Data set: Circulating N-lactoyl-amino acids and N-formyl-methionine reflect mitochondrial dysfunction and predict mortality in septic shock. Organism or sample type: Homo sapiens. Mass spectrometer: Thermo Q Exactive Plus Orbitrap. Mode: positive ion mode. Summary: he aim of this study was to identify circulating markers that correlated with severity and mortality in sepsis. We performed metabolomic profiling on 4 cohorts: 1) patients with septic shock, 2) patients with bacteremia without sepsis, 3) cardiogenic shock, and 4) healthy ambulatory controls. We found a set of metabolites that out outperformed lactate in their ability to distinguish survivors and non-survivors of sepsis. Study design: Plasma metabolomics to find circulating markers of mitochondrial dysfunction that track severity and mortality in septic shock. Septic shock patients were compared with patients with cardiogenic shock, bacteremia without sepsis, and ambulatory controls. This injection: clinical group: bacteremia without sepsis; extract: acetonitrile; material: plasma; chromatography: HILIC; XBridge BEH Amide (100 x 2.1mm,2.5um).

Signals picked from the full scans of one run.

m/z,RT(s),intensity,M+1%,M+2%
780.455,103,2.1e5,-,-
274.118,103,2.1e5,-,-
124.083,103,1.9e5,-,-
534.294,103,1.7e5,-,-
876.296,103,1.5e5,-,-
122.060,103,1.4e5,-,-
133.797,103,1.1e5,-,-
438.297,103,1.1e5,-,-
442.352,103,1.0e5,-,-
114.066,103,5.6e4,-,-
991.670,104,5.0e5,57,14
554.392,104,5.0e5,32,-
416.315,104,3.8e5,31,-
478.330,104,1.6e5,-,-
490.175,104,1.4e5,-,-
113.071,104,7.5e4,-,-
199.180,104,6.6e4,-,-
788.669,104,4.2e4,-,-
199.169,104,3.9e4,-,-
480.308,106,6.0e5,26,-
482.359,106,4.8e5,28,-
578.228,106,2.5e5,-,-
564.231,106,1.9e5,-,-
873.772,106,9.4e4,-,-
500.276,106,8.7e4,-,-
89.071,106,4.5e4,-,-
175.086,107,7.0e5,15,-
88.076,107,4.8e5,-,-
340.248,107,4.1e5,-,-
330.263,107,2.8e5,-,-
462.267,107,2.4e5,-,-
692.248,107,1.1e5,-,-
900.799,107,8.2e4,-,-
184.060,107,7.9e4,-,-
153.078,108,8.7e5,9,-
468.308,108,7.2e5,27,-
454.292,108,6.7e5,24,-
608.248,108,1.6e5,-,-
195.113,108,1.2e5,-,-
158.060,108,1.2e5,-,-
154.086,108,5.7e4,-,-
840.621,108,5.5e4,-,-
796.523,108,3.9e4,-,-
426.357,109,8.6e5,31,-
138.055,109,8.4e5,-,-
563.228,109,5.7e5,-,-
424.342,109,4.3e5,31,-
874.784,109,2.7e5,83,-
872.768,109,1.5e5,-,-
181.072,109,1.4e5,-,-
145.076,109,1.2e5,-,-
173.071,109,1.1e5,-,-
694.265,109,1.1e5,-,-
238.050,109,1.1e5,-,-
848.769,109,1.0e5,-,-
175.034,109,9.5e4,-,-
725.556,109,8.1e4,-,-
107.073,109,6.9e4,-,-
898.783,109,6.8e4,-,-
654.232,109,5.6e4,-,-
144.102,109,4.6e4,-,-
106.065,109,4.4e4,-,-
400.342,110,8.9e5,-,-
675.542,110,8.4e5,41,10
218.092,110,5.3e5,13,-
398.326,110,2.8e5,36,-
696.280,110,2.2e5,47,-
178.099,110,1.3e5,-,-
673.526,110,9.8e4,-,-
500.304,110,8.3e4,-,-
105.070,110,6.8e4,-,-
617.238,110,6.6e4,-,-
205.086,110,6.3e4,-,-
905.592,110,6.1e4,-,-
201.100,110,5.8e4,-,-
361.183,110,5.7e4,-,-
141.102,110,5.2e4,-,-
735.254,111,1.5e5,-,-
249.159,111,1.2e5,-,-
105.033,111,1.2e5,-,-
517.331,111,7.3e4,-,-
286.126,111,7.1e4,-,-
412.305,111,6.9e4,-,-
585.263,111,6.2e4,-,-
339.201,111,5.8e4,-,-
192.159,111,5.8e4,-,-
773.259,111,4.9e4,-,-
228.232,111,4.2e4,-,-
104.992,111,4.0e4,-,-
95.085,111,4.0e4,-,-
370.295,113,7.4e5,-,-
225.999,113,7.3e5,8,8
358.295,113,4.0e5,-,-
372.310,113,2.5e5,27,-
392.278,113,9.9e4,-,-
127.086,113,7.5e4,-,-
898.528,113,7.3e4,-,-
149.071,113,5.3e4,-,-
200.996,113,5.2e4,-,-
333.074,113,4.6e4,-,-
104.049,113,3.7e4,-,-
123.055,114,7.5e5,-,-
578.222,114,2.8e5,-,-
162.038,114,1.1e5,-,-
199.001,114,1.0e5,-,-
140.082,114,9.9e4,-,-
816.300,114,7.6e4,-,-
159.113,114,5.2e4,-,-
187.144,115,5.8e5,10,-
118.086,115,5.2e5,-,-
876.296,115,1.1e5,59,-
116.107,115,9.5e4,-,-
366.160,115,8.7e4,-,-
139.086,115,6.8e4,-,-
183.080,115,6.6e4,-,-
303.100,115,6.2e4,-,-
124.076,115,5.6e4,-,-
188.091,115,4.7e4,-,-
328.232,115,4.6e4,-,-
556.125,116,7.3e5,29,-
132.044,116,4.2e5,-,-
89.059,116,2.1e5,-,-
344.249,116,1.8e5,-,-
724.220,116,1.7e5,50,-
549.212,116,1.6e5,-,-
302.207,116,1.5e5,-,-
350.186,116,1.3e5,-,-
344.245,116,1.1e5,-,-
639.243,116,9.2e4,-,-
385.254,116,8.1e4,-,-
344.255,116,7.4e4,-,-
86.950,116,7.2e4,-,-
850.782,116,7.0e4,-,-
141.066,116,6.6e4,-,-
640.218,116,6.0e4,-,-
550.385,116,5.1e4,-,-
87.026,116,5.0e4,-,-
129.540,116,4.6e4,-,-
123.055,117,7.7e5,8,-
223.053,117,1.3e5,-,-
347.235,117,8.2e4,-,-
497.235,117,8.2e4,-,-
178.089,117,5.6e4,-,-
146.980,117,5.4e4,-,-
411.181,117,3.9e4,-,-
143.072,119,7.9e4,-,-
261.131,119,7.5e4,-,-
184.169,119,6.7e4,-,-
135.080,119,5.4e4,-,-
256.175,120,6.5e5,14,-
195.123,120,6.0e5,13,-
393.209,120,5.9e5,16,-
305.157,120,3.4e5,16,-
89.060,120,2.8e5,-,-
225.069,120,2.4e5,-,-
372.230,120,1.8e5,-,-
133.086,120,1.6e5,-,-
481.262,120,1.1e5,-,-
372.258,120,5.8e4,-,-
142.086,120,4.8e4,-,-
819.377,120,4.3e4,-,-
349.183,121,8.5e5,-,-
409.183,121,4.2e5,23,-
375.239,121,2.7e5,20,-
181.037,121,2.5e5,-,-
323.042,121,2.4e5,-,-
415.253,121,2.0e5,-,-
453.209,121,1.9e5,-,-
160.108,121,1.8e5,-,-
84.284,121,1.8e5,-,-
188.139,121,1.4e5,-,-
321.131,121,1.3e5,-,-
177.112,121,8.2e4,-,-
332.149,121,6.6e4,-,-
384.228,121,5.9e4,-,-
86.055,121,5.3e4,-,-
298.096,121,5.1e4,-,-
70.040,121,4.7e4,-,-
365.157,122,4.8e5,-,-
307.137,122,4.6e5,13,-
244.190,122,2.6e5,-,-
398.078,122,1.1e5,-,-
283.049,122,8.2e4,-,-
285.155,122,7.5e4,-,-
301.037,122,7.2e4,-,-
97.062,122,3.8e4,-,-
371.227,123,8.6e5,-,-
143.077,123,4.4e5,-,-
682.226,123,2.9e5,36,-
94.065,123,7.3e4,-,-
285.180,123,6.8e4,-,-
110.060,123,5.7e4,-,-
320.124,123,5.5e4,-,-
562.206,123,4.8e4,-,-
227.183,123,4.6e4,-,-
126.091,124,7.0e5,-,-
151.096,124,5.1e5,8,-
114.091,124,5.0e5,-,-
125.107,124,2.5e5,-,-
207.110,124,2.5e5,-,-
